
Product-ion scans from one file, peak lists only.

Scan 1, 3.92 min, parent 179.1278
Ion m/z	Rel. Int.
59.0493	100
103.0754	58
